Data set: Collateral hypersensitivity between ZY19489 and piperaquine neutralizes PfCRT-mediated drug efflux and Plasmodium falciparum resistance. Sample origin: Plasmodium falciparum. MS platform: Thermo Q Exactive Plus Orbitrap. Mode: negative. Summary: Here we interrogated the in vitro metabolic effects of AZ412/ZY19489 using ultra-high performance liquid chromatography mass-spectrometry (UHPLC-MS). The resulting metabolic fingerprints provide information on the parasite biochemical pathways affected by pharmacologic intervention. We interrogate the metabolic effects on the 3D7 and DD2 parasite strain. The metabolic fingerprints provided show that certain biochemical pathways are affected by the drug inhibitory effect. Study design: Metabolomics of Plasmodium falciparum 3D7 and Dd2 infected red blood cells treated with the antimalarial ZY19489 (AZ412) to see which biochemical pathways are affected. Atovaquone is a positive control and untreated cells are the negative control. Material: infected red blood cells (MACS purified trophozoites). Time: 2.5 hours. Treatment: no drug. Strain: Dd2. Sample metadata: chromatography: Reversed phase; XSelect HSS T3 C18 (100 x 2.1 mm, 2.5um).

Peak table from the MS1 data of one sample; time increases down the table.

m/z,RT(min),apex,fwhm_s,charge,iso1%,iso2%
334.241,21.69,1.5e5,6,-,-,-
378.249,21.69,1.4e5,5,-,-,-
471.345,21.69,1.4e5,12,1,28,-
474.397,21.70,3.8e5,8,-,-,-
495.379,21.70,3.3e5,9,-,-,-
518.404,21.70,2.0e5,7,-,-,-
467.386,21.70,1.3e5,11,-,-,-
457.358,21.70,9.0e4,7,-,-,-
520.404,21.71,1.0e5,8,-,-,-
468.353,21.72,1.7e5,6,-,-,-
267.233,21.72,8.3e4,9,-,-,-
395.365,21.73,2.7e5,6,1,28,-
531.456,21.73,2.2e5,8,1,34,-
412.319,21.73,9.7e4,5,-,-,-
443.386,21.74,4.1e5,9,1,27,-
460.377,21.74,3.1e5,8,1,25,-
441.334,21.74,2.7e5,8,1,25,-
445.321,21.74,2.0e5,11,-,-,-
373.264,21.74,1.7e5,9,-,-,-
397.381,21.75,3.6e5,8,1,26,-
495.345,21.75,1.3e5,8,1,27,-
792.722,21.75,1.3e5,5,1,47,-
496.384,21.75,7.6e4,8,-,-,-
528.475,21.76,3.2e5,7,1,34,-
337.206,21.77,4.7e5,5,1,15,-
330.266,21.77,8.1e4,8,-,-,-
424.344,21.78,5.0e5,7,1,26,-
414.316,21.78,4.7e5,6,-,-,-
378.339,21.78,1.8e5,7,1,25,-
416.313,21.78,1.4e5,6,1,35,-
466.318,21.78,1.3e5,7,-,-,-
429.370,21.78,1.1e5,19,-,-,-
466.391,21.78,9.3e4,7,-,-,-
448.308,21.79,9.5e4,14,-,-,-
469.402,21.80,1.6e5,10,1,26,-
332.224,21.80,1.4e5,8,1,27,-
307.195,21.83,4.7e5,5,1,16,-
470.397,21.83,4.2e5,7,1,26,-
401.303,21.83,3.9e5,8,1,22,-
473.397,21.83,1.6e5,11,-,-,-
418.293,21.83,1.5e5,6,-,-,-
597.306,21.83,9.1e4,5,-,-,-
337.287,21.84,1.5e5,14,-,-,-
349.250,21.84,1.1e5,5,-,-,-
540.439,21.84,9.9e4,13,-,-,-
409.272,21.84,7.0e4,8,-,-,-
344.281,21.85,9.6e4,6,-,-,-
394.333,21.85,7.5e4,10,-,-,-
339.201,21.86,5.9e5,8,1,21,-
346.241,21.86,4.5e5,6,1,16,-
454.355,21.86,2.3e5,9,1,27,-
417.334,21.86,1.8e5,8,1,22,-
554.455,21.86,1.4e5,6,1,35,-
366.227,21.86,1.3e5,5,-,-,-
314.271,21.86,1.0e5,8,-,-,-
449.352,21.86,9.2e4,11,-,-,-
345.245,21.86,8.6e4,5,-,-,-
540.475,21.86,8.5e4,42,-,-,-
313.239,21.86,8.1e4,19,-,-,-
459.324,21.86,8.0e4,24,-,-,-
357.313,21.87,2.4e5,8,1,23,-
390.249,21.87,2.2e5,5,1,16,-
403.319,21.87,1.3e5,43,1,22,-
389.252,21.87,1.1e5,5,-,-,-
271.228,21.88,3.3e5,6,1,19,-
653.303,21.89,1.1e5,5,1,32,-
420.277,21.90,2.6e5,8,1,25,-
489.278,21.90,9.4e4,6,-,-,-
459.337,21.91,1.7e5,5,1,27,29
487.263,21.91,9.8e4,4,-,-,-
286.239,21.92,4.0e5,6,1,17,-
759.667,21.92,1.4e5,6,1,53,-
532.419,21.93,4.7e5,6,-,-,-
855.790,21.93,4.2e5,5,1,49,14
523.379,21.93,3.2e5,6,1,23,-
326.271,21.93,1.8e5,9,1,24,-
877.772,21.93,1.7e5,5,1,54,-
493.400,21.93,1.6e5,6,1,25,-
457.429,21.93,1.3e5,9,-,-,-
561.407,21.93,1.1e5,6,-,-,-
485.350,21.93,1.1e5,7,1,45,-
503.424,21.93,9.2e4,7,-,-,-
560.411,21.93,9.0e4,6,-,-,-
625.337,21.93,9.0e4,6,-,-,-
605.414,21.93,8.4e4,5,-,-,-
547.431,21.93,7.4e4,6,-,-,-
604.418,21.93,7.2e4,5,-,-,-
561.447,21.94,1.2e5,13,-,-,-
516.444,21.94,1.0e5,10,-,-,-
883.821,21.94,1.0e5,5,1,61,-
449.339,21.96,1.4e5,8,1,29,-
427.453,21.96,9.6e4,5,-,-,-
510.428,21.96,7.0e4,8,-,-,-
517.440,21.97,4.8e5,9,1,30,-
364.287,21.97,1.4e5,9,1,24,-
441.406,21.97,1.2e5,6,1,28,-
537.427,21.97,1.0e5,25,-,-,-
416.284,21.97,1.0e5,9,-,-,-
460.290,21.97,7.5e4,9,-,-,-
492.407,21.98,2.0e5,12,-,-,-
442.366,21.98,1.6e5,6,1,26,-
408.277,21.98,1.5e5,6,1,25,-
338.271,21.99,2.8e5,6,1,23,-
339.302,21.99,2.7e5,7,1,23,-
485.433,21.99,1.6e5,25,1,31,-
373.272,21.99,1.3e5,7,-,-,-
453.407,21.99,8.4e4,7,-,-,-
389.292,22.00,2.8e5,8,1,24,-
381.233,22.00,2.4e5,5,1,16,-
266.213,22.00,2.1e5,7,1,17,-
297.244,22.01,2.0e5,7,1,20,-
478.318,22.01,1.1e5,5,-,-,-
525.392,22.01,8.7e4,15,-,-,-
500.371,22.02,9.2e4,13,-,-,-
425.267,22.02,8.8e4,5,-,-,-
324.255,22.03,1.2e5,7,-,-,-
378.249,22.03,7.4e4,5,-,-,-
272.224,22.04,5.3e5,6,1,19,-
379.298,22.04,1.0e5,7,-,-,-
452.339,22.04,7.9e4,23,-,-,-
433.357,22.05,2.7e5,8,1,24,27
460.377,22.05,1.1e5,6,-,-,-
507.345,22.05,1.0e5,7,1,40,-
527.444,22.05,9.9e4,14,1,36,-
487.357,22.05,9.8e4,10,1,32,-
425.340,22.06,4.8e5,9,1,26,-
397.381,22.06,1.3e5,7,1,30,-
499.340,22.06,8.5e4,7,-,-,-
483.345,22.07,4.2e5,7,1,25,-
519.400,22.07,3.3e5,6,1,24,-
443.386,22.07,1.9e5,11,1,28,-
339.291,22.07,1.3e5,5,1,23,-
359.293,22.07,1.3e5,20,-,-,-
393.350,22.07,8.5e4,24,-,-,-
449.353,22.07,7.7e4,8,-,-,-
495.379,22.08,4.3e5,6,1,23,-
474.397,22.08,3.9e5,5,-,-,-
428.314,22.08,2.1e5,7,1,24,-
518.404,22.08,1.5e5,6,-,-,-
509.363,22.08,1.4e5,7,1,24,-
304.229,22.09,6.1e5,6,1,22,-
597.306,22.09,2.5e5,5,1,30,-
459.337,22.11,1.5e5,6,1,31,27
596.575,22.12,1.5e5,9,1,40,-
395.365,22.12,9.3e4,9,-,-,-
578.492,22.12,7.2e4,21,-,-,-
425.259,22.14,1.3e5,5,-,-,-
431.342,22.15,1.9e5,9,1,23,31
470.398,22.16,2.1e5,8,1,29,-
447.362,22.16,9.4e4,6,-,-,-
340.250,22.16,8.9e4,12,-,-,-
317.251,22.17,3.5e5,9,1,19,-
337.237,22.17,1.7e5,9,-,-,-
522.285,22.17,1.1e5,6,-,-,-
316.255,22.17,8.3e4,8,-,-,-
299.260,22.17,8.1e4,6,-,-,-
427.319,22.18,1.4e5,15,1,25,17
412.308,22.19,8.2e4,16,-,-,-
528.476,22.20,1.8e5,12,1,33,-
382.298,22.21,3.9e5,6,1,25,-
297.244,22.21,1.8e5,7,1,18,-
408.313,22.21,1.1e5,6,1,29,-
481.402,22.25,2.6e5,9,1,30,-
427.355,22.25,8.9e4,12,-,-,-
469.402,22.26,3.9e5,6,1,28,-
521.397,22.26,2.1e5,7,1,29,-
346.240,22.26,1.6e5,6,1,24,-
501.356,22.27,1.3e5,6,1,28,-
406.345,22.28,8.3e4,10,-,-,-
415.355,22.29,1.7e5,15,1,25,-
434.292,22.29,9.2e4,9,1,31,-
485.361,22.30,4.3e5,7,1,28,-
455.351,22.30,3.1e5,8,1,26,-
476.280,22.30,1.0e5,7,1,25,34
500.324,22.30,9.1e4,6,-,-,-
478.392,22.31,1.8e5,7,1,29,-
423.386,22.31,7.8e4,10,-,-,-
351.222,22.32,2.3e5,6,1,17,-
492.407,22.33,4.2e5,8,1,30,-
537.392,22.34,1.4e5,10,1,28,-
338.271,22.37,2.3e5,7,1,21,-
299.260,22.37,9.6e4,5,-,-,-
526.460,22.38,2.5e5,8,1,34,-
321.211,22.39,4.0e5,5,1,21,-
498.356,22.39,1.5e5,6,1,25,-
525.368,22.40,7.3e4,6,-,-,-
547.431,22.40,7.0e4,6,-,-,-
532.419,22.41,4.4e5,6,-,-,-
759.667,22.41,1.3e5,5,1,49,-
561.407,22.41,1.2e5,5,1,31,-
855.790,22.42,4.3e5,4,1,55,17
523.379,22.42,3.8e5,6,1,28,-
391.275,22.42,3.2e5,6,-,-,-
877.772,22.42,2.6e5,4,1,51,15
493.400,22.42,1.9e5,6,1,21,-
485.350,22.42,1.4e5,6,1,26,-
783.696,22.42,1.2e5,4,1,50,33
560.411,22.42,9.7e4,6,-,-,-
503.425,22.42,7.9e4,6,1,36,-
605.414,22.42,7.9e4,6,-,-,-
873.753,22.42,7.1e4,6,1,63,-
363.222,22.43,4.3e5,5,-,-,-
510.398,22.43,2.7e5,7,1,14,-
393.271,22.43,1.2e5,6,-,-,-
625.337,22.43,1.1e5,6,-,-,-
604.418,22.43,7.6e4,6,-,-,-
